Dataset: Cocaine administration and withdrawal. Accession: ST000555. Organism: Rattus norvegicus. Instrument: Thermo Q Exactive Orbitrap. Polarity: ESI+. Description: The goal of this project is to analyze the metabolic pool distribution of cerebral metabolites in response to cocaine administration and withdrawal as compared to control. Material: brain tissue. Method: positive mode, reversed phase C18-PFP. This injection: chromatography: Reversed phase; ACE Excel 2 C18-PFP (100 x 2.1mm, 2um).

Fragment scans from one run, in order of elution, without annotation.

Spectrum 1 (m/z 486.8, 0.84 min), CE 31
163.1   12.29%; 288.9   10.21%; 301.3   6.57%
325.1   100.00%; 398.2   6.62%; 399.3   17.93%
433.5   11.59%; 440.9   7.53%; 451.2   16.36%
452.7   6.81%; 466.3   10.94%; 467.8   11.68%
468.6   11.31%; 469.6   11.84%

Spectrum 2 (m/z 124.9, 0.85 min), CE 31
67.2   6.88%; 68.2   11.65%; 69.1   5.85%
81.1   11.28%; 82.3   10.06%; 83.2   6.60%
95.2   4.28%; 96.2   13.34%; 97.1   44.73%
98.1   4.76%; 106.1   22.44%; 107.1   100.00%
108.2   20.04%; 125.1   3.59%

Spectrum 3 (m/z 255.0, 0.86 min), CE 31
123.2   100.00%

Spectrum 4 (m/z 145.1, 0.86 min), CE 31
85.1   100.00%; 86.2   6.43%; 99.1   8.77%
103.2   4.18%; 127.0   68.51%

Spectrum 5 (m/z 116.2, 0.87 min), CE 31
70.1   100.00%

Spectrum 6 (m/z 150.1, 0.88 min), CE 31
102.2   5.17%; 103.2   31.27%; 104.2   10.33%
107.2   8.44%; 108.3   6.71%; 114.2   5.10%
121.1   9.27%; 122.0   19.09%; 123.2   50.34%
130.0   13.49%; 131.2   100.00%; 132.2   97.31%
133.1   57.32%; 150.2   57.28%

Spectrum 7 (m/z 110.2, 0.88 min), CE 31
67.2   12.65%; 68.2   4.77%; 81.2   9.33%
82.2   8.08%; 83.1   6.21%; 88.1   5.30%
93.1   100.00%

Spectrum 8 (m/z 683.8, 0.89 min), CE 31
267.1   16.87%; 297.8   16.22%; 325.0   54.83%
428.9   39.55%; 478.6   17.69%; 486.4   100.00%
516.7   13.76%; 538.3   15.84%; 573.9   54.00%
585.3   23.58%; 623.9   34.81%; 648.5   89.60%
666.6   40.26%; 667.2   15.93%

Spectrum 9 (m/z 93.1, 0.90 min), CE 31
57.1   8.24%; 75.1   100.00%

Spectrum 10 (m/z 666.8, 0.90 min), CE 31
324.8   36.23%; 466.9   30.32%; 469.6   33.28%
493.1   51.81%; 504.6   33.47%; 532.8   35.96%
549.6   38.21%; 577.3   14.79%; 578.0   31.81%
585.0   14.09%; 606.2   21.69%; 647.5   100.00%
648.5   92.19%; 658.5   37.48%

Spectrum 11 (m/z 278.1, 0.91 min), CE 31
260.1   100.00%

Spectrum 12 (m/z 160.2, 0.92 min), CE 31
60.1   70.21%; 83.0   6.41%; 101.1   100.00%
102.1   3.52%

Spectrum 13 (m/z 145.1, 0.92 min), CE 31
85.1   100.00%; 86.1   5.73%; 99.2   7.35%
103.2   4.96%; 127.1   62.89%

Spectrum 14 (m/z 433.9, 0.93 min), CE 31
255.0   44.24%; 324.4   5.40%; 325.1   32.62%
353.2   6.65%; 416.0   11.55%; 416.8   100.00%

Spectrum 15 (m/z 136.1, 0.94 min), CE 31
76.1   3.58%; 89.1   35.35%; 90.1   8.59%
93.1   35.40%; 94.3   4.22%; 95.1   3.99%
100.2   3.66%; 107.2   75.34%; 108.2   13.99%
109.1   6.26%; 117.2   13.10%; 118.1   23.84%
119.1   18.01%; 136.1   100.00%

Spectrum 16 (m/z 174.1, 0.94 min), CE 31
70.1   3.46%; 114.1   100.00%; 155.9   7.83%

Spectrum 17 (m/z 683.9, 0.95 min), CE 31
288.8   3.96%; 324.9   63.96%; 486.0   33.84%
486.6   100.00%; 504.7   5.77%; 648.6   86.91%
666.8   10.56%

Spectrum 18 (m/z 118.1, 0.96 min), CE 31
72.1   100.00%

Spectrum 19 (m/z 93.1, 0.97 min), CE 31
57.3   9.47%; 75.2   100.00%

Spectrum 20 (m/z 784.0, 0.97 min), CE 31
271.0   4.30%; 288.9   6.58%; 324.9   100.00%
485.2   3.01%; 486.0   14.15%; 486.7   76.90%
504.6   6.00%; 648.1   3.32%; 648.8   12.82%
666.8   6.04%

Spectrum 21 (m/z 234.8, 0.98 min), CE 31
118.1   100.00%; 217.1   10.44%

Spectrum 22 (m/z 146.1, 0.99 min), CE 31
60.1   12.40%; 85.1   46.17%; 86.2   34.01%
87.1   91.94%; 88.1   3.04%; 99.2   7.24%
100.1   3.12%; 104.1   73.39%; 105.2   4.34%
111.1   3.08%; 127.1   40.23%; 128.1   100.00%
129.0   49.61%

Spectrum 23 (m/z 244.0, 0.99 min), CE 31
112.2   100.00%

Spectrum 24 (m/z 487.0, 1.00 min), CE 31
244.0   100.00%

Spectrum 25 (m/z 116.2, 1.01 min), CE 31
70.1   100.00%; 71.0   3.11%; 84.1   3.19%
88.1   4.60%

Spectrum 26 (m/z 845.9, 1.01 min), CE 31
487.1   100.00%; 639.1   40.28%; 648.9   95.70%
666.9   49.63%; 698.8   48.90%; 721.1   69.19%
807.8   20.80%; 810.1   52.64%; 810.7   93.41%

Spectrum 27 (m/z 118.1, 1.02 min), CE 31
72.2   100.00%

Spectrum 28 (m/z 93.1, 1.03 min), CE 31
57.1   11.24%; 75.1   100.00%

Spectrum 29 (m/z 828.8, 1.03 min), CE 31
324.2   7.28%; 325.0   35.79%; 486.8   100.00%
546.3   18.25%; 566.6   15.44%; 575.7   5.81%
605.2   6.01%; 648.5   38.21%; 711.1   5.13%
811.1   4.92%

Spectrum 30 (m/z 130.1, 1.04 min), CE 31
84.1   100.00%; 112.1   12.28%

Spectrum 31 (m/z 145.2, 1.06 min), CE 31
85.1   100.00%; 86.2   6.05%; 98.1   4.83%
99.1   5.94%; 103.2   4.20%; 127.0   56.49%

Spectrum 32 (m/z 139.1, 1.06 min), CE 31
81.2   3.49%; 83.2   6.90%; 93.1   3.70%
95.1   8.48%; 121.1   100.00%; 122.1   3.64%
139.2   3.02%

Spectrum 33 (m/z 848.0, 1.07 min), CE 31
344.2   13.88%; 353.2   16.37%; 434.2   100.00%
649.2   15.84%; 650.0   17.02%; 668.1   15.78%
677.2   14.73%; 686.2   21.89%; 758.2   51.12%
767.3   47.61%; 811.0   13.88%; 811.8   31.08%
828.8   27.64%; 829.8   56.74%

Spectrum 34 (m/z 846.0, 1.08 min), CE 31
325.1   52.54%; 431.0   23.01%; 464.0   14.14%
486.7   84.42%; 505.0   22.50%; 648.0   25.76%
648.7   100.00%; 666.7   99.27%; 810.4   98.29%
811.1   24.56%; 812.7   10.52%; 827.3   48.49%
828.3   71.92%; 829.1   58.69%

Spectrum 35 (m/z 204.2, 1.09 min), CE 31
60.2   15.88%; 85.0   100.00%; 100.1   8.89%
125.1   4.75%; 126.1   4.67%; 145.0   91.46%
146.1   4.28%; 185.1   12.25%; 186.1   5.65%

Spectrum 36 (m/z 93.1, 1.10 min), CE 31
57.1   13.62%; 75.1   100.00%

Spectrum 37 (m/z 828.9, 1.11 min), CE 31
324.8   58.01%; 442.7   8.44%; 486.6   100.00%
504.8   6.90%; 547.6   4.86%; 592.6   9.46%
647.1   5.61%; 648.3   24.28%; 648.9   68.90%
660.4   5.73%; 666.7   11.68%; 764.5   4.77%
809.6   4.43%; 810.7   34.69%

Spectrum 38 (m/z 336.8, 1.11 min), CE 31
169.2   100.00%

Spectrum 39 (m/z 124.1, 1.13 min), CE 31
70.0   1.05%; 78.1   1.00%; 81.1   5.71%
82.2   1.04%; 95.1   1.61%; 96.0   0.52%
97.1   5.36%; 106.2   3.49%; 107.2   5.68%
124.1   100.00%

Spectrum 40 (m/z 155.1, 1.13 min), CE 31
107.1   9.55%; 108.1   30.25%; 109.2   27.69%
136.2   7.59%; 137.1   100.00%; 138.1   99.90%

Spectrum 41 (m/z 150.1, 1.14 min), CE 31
104.1   29.88%; 133.0   100.00%

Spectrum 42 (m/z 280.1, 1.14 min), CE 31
262.2   100.00%

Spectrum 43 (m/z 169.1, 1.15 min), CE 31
123.2   3.36%; 124.2   3.37%; 126.1   5.75%
141.1   100.00%; 142.1   4.64%; 151.0   17.44%
152.0   29.30%; 153.1   3.21%; 169.0   3.08%

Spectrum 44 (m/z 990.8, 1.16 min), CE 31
325.0   13.78%; 647.4   10.70%; 655.4   22.58%
811.2   8.40%; 826.0   17.29%; 827.8   35.08%
848.5   24.44%; 899.2   18.53%; 906.3   39.92%
932.2   7.27%; 933.2   100.00%

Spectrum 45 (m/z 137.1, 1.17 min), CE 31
64.1   3.61%; 65.0   6.43%; 73.1   4.04%
81.2   18.02%; 90.2   8.48%; 95.1   14.76%
100.1   6.83%; 101.1   3.33%; 108.1   6.11%
109.2   3.51%; 110.1   4.11%; 118.1   4.28%
119.1   70.46%; 137.1   100.00%

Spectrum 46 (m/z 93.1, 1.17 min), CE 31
57.1   12.90%; 75.1   100.00%

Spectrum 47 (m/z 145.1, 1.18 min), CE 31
85.1   100.00%; 86.1   6.06%; 99.1   3.02%
103.1   4.97%; 127.0   44.65%

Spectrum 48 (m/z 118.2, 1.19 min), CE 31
72.1   100.00%

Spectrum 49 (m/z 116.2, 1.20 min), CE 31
70.1   100.00%; 84.1   5.55%

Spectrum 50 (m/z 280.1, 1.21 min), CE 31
221.2   3.57%; 262.1   100.00%

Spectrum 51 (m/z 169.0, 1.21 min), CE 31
107.2   8.41%; 109.1   6.61%; 123.1   14.70%
124.1   4.24%; 126.2   3.04%; 137.1   5.26%
140.2   5.11%; 141.1   50.00%; 150.3   14.47%
151.1   100.00%; 152.1   9.73%

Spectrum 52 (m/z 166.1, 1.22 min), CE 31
120.1   17.85%; 123.2   9.17%; 124.1   15.32%
133.0   7.15%; 137.3   5.07%; 138.2   9.53%
147.0   5.62%; 148.2   16.22%; 149.0   100.00%
150.0   7.56%; 158.1   4.19%; 166.1   10.72%

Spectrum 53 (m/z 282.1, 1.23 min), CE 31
150.1   100.00%; 263.1   7.92%

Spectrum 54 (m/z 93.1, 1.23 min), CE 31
57.1   14.71%; 75.1   100.00%

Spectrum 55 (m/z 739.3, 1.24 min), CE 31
257.0   8.25%; 386.9   10.82%; 436.0   16.63%
444.5   20.06%; 558.3   5.94%; 559.4   15.87%
576.5   100.00%; 577.5   3.94%; 593.4   6.46%
646.0   17.08%; 664.7   25.95%; 684.6   17.79%
685.4   4.95%

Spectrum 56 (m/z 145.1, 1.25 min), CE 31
84.3   7.46%; 85.1   100.00%; 86.1   6.80%
103.2   5.11%; 127.1   46.85%

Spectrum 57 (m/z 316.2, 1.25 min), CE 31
119.1   3.04%; 137.1   100.00%; 154.1   94.24%
298.1   12.96%

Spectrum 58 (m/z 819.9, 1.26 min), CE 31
407.7   16.17%; 508.9   17.35%; 545.1   33.62%
698.6   37.21%; 709.7   18.03%; 728.4   100.00%
729.6   17.70%; 730.2   15.41%; 737.4   15.38%
758.3   41.97%; 765.6   25.98%; 770.1   64.50%
801.6   20.94%; 810.0   14.61%

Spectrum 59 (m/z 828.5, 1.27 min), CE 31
319.3   22.74%; 325.1   43.95%; 340.3   23.61%
420.1   35.35%; 485.7   14.23%; 486.7   89.75%
646.8   18.47%; 648.2   100.00%; 649.1   36.01%
682.5   39.28%; 751.2   39.67%; 758.4   40.48%
810.5   28.47%; 812.5   39.26%

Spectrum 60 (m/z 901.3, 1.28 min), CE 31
286.8   19.31%; 326.5   14.69%; 367.8   65.87%
486.9   27.27%; 493.3   35.11%; 568.0   14.62%
649.1   62.01%; 785.9   51.81%; 802.2   16.50%
804.9   17.87%; 810.8   63.09%; 819.5   47.09%
851.3   100.00%; 888.2   91.89%

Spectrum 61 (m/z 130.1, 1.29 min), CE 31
84.0   100.00%

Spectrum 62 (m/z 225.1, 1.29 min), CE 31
208.1   100.00%

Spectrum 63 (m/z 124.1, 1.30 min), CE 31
107.1   100.00%

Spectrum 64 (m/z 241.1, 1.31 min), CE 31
84.1   24.24%; 98.2   3.09%; 128.1   28.47%
144.2   14.20%; 168.1   4.76%; 196.1   100.00%
197.2   5.78%; 213.2   6.34%; 223.1   5.27%
224.1   8.43%; 241.2   4.61%

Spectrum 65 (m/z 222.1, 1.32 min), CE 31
125.1   18.58%; 175.2   7.40%; 176.1   100.00%
177.1   61.18%; 181.1   24.84%; 205.1   6.41%
206.1   11.35%

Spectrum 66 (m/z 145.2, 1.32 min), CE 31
85.1   100.00%; 86.1   4.46%; 103.2   3.44%
127.1   33.98%

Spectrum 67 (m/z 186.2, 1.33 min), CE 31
140.1   19.32%; 168.4   8.51%; 169.1   100.00%

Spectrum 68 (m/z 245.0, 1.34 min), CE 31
113.1   100.00%

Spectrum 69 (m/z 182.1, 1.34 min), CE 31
136.1   24.02%; 165.0   100.00%

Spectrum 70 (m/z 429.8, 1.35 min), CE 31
140.0   10.22%; 162.0   34.91%; 169.1   17.63%
182.1   6.23%; 186.1   100.00%; 223.2   9.11%
245.0   12.02%; 248.9   7.51%; 294.1   27.03%
341.0   20.01%; 342.2   7.21%; 411.1   6.59%
412.2   15.44%; 413.2   36.30%

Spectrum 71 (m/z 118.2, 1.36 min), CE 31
72.1   49.95%; 76.1   3.73%; 100.1   100.00%

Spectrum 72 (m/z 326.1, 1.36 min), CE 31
145.1   7.56%; 164.1   100.00%

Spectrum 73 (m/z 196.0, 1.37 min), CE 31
164.0   4.17%; 178.0   100.00%; 179.0   4.53%
196.0   27.95%

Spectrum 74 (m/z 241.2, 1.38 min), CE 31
84.1   21.78%; 98.2   3.04%; 126.1   3.71%
128.1   29.91%; 144.1   16.83%; 168.2   4.84%
196.1   100.00%; 197.1   11.02%; 213.2   4.48%
241.2   6.07%

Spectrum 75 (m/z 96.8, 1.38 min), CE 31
55.2   36.52%; 68.3   4.02%; 69.1   100.00%
79.2   21.80%; 97.2   9.09%

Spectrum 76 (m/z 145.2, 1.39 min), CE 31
85.1   100.00%; 86.1   5.73%; 103.1   4.76%
127.0   40.09%

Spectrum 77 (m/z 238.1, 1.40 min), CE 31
178.1   3.57%; 192.1   6.40%; 194.1   17.75%
220.1   100.00%; 221.1   6.79%

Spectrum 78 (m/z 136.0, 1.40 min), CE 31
89.1   24.22%; 91.1   3.78%; 93.1   12.06%
107.1   41.97%; 108.1   5.49%; 117.0   6.38%
119.0   100.00%

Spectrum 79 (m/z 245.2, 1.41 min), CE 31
113.1   7.54%; 115.1   31.35%; 127.1   7.28%
139.2   6.34%; 157.1   99.56%; 158.1   26.78%
172.1   11.04%; 175.1   100.00%; 176.2   8.04%
203.2   7.72%; 214.1   83.94%; 215.1   9.43%
227.1   8.42%

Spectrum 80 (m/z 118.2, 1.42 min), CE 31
72.1   100.00%; 100.1   5.83%

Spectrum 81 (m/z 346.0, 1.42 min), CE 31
152.2   100.00%

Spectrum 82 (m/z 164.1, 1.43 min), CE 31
89.1   31.23%; 101.1   8.49%; 107.1   100.00%
108.1   8.29%; 117.1   11.90%; 118.1   24.52%
132.0   89.70%; 134.0   55.27%; 136.1   9.02%
137.1   14.48%; 145.1   19.91%; 146.1   27.59%
147.2   13.11%; 164.1   9.17%

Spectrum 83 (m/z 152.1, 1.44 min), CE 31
93.1   3.44%; 107.1   36.50%; 108.1   6.07%
109.1   17.14%; 123.1   24.52%; 124.1   6.37%
133.1   9.94%; 135.0   100.00%; 136.1   4.56%

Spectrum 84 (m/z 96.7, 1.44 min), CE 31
55.1   68.36%; 58.2   7.40%; 68.5   14.66%
69.2   100.00%; 79.2   64.60%

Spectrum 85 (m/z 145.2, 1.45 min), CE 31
85.2   100.00%; 86.2   4.06%; 103.1   3.42%
127.1   28.44%

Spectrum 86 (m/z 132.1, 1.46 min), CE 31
86.1   100.00%

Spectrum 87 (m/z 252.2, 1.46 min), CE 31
130.1   6.48%; 136.1   8.76%; 162.1   7.13%
206.1   12.85%; 220.7   16.11%; 229.2   100.00%
230.2   4.42%; 234.0   23.10%; 235.1   3.23%
243.6   20.28%

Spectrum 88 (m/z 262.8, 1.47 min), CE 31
131.2   34.20%; 132.2   78.96%; 173.1   31.32%
186.9   31.93%; 203.1   45.34%; 205.0   16.86%
216.0   37.28%; 217.1   21.98%; 230.9   54.15%
234.0   22.86%; 236.1   13.50%; 244.1   88.62%
245.0   100.00%; 254.3   17.00%

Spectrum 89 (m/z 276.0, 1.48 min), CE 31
145.1   49.73%; 258.1   100.00%

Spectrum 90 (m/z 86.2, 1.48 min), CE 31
58.0   3.94%; 69.1   100.00%

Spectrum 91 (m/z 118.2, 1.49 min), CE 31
72.1   100.00%
